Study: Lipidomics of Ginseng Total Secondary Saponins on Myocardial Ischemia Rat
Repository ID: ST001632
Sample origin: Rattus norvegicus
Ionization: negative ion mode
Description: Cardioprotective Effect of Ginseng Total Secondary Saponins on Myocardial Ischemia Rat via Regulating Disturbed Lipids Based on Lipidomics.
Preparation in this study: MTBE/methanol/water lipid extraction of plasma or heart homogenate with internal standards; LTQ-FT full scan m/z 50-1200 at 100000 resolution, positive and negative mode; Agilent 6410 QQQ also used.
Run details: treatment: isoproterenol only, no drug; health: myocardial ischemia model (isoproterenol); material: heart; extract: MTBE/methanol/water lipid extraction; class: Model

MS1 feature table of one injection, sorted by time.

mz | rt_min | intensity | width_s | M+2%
1013.781 | 14.59 | 6.8e3 | 7 | -
852.576 | 14.61 | 1.5e3 | 10 | -
872.565 | 14.62 | 1.9e3 | 12 | -
851.562 | 14.62 | 1.3e3 | 9 | -
1039.797 | 14.66 | 4.7e3 | 8 | -
966.568 | 14.66 | 1.8e3 | 5 | -
740.524 | 14.66 | 1.5e3 | 9 | -
828.576 | 14.68 | 3.5e3 | 16 | -
871.551 | 14.68 | 2.0e3 | 9 | -
762.515 | 14.71 | 3.0e3 | 5 | -
939.641 | 14.73 | 5.4e3 | 7 | -
828.553 | 14.75 | 1.1e4 | 8 | 19
918.493 | 14.75 | 3.4e3 | 8 | -
966.661 | 14.75 | 2.9e3 | 7 | -
805.410 | 14.77 | 5.8e3 | 45 | -
801.449 | 14.77 | 1.8e3 | 7 | -
870.546 | 14.91 | 1.4e3 | 7 | -
724.480 | 14.99 | 7.1e3 | 17 | -
762.506 | 15.02 | 2.0e3 | 38 | -
724.982 | 15.06 | 3.0e3 | 16 | -
806.411 | 15.06 | 2.4e3 | 15 | -
918.491 | 15.10 | 3.6e3 | 15 | -
850.557 | 15.10 | 1.5e3 | 9 | -
805.407 | 15.11 | 7.1e3 | 17 | -
939.640 | 15.13 | 5.2e3 | 13 | -
966.659 | 15.13 | 3.8e3 | 12 | -
833.609 | 15.13 | 1.5e3 | 14 | -
919.494 | 15.15 | 1.7e3 | 7 | -
886.552 | 15.17 | 2.3e3 | 10 | -
413.278 | 15.17 | 1.6e3 | 11 | -
716.472 | 15.19 | 4.8e3 | 14 | -
764.523 | 15.26 | 1.8e3 | 7 | -
856.595 | 15.26 | 1.4e3 | 5 | -
738.507 | 15.28 | 2.1e3 | 55 | -
810.526 | 15.30 | 2.1e3 | 15 | -
899.582 | 15.31 | 2.0e3 | 16 | -
922.579 | 15.33 | 2.7e3 | 40 | -
743.541 | 15.37 | 2.8e3 | 10 | -
872.563 | 15.37 | 1.5e3 | 11 | -
878.590 | 15.37 | 1.5e3 | 10 | -
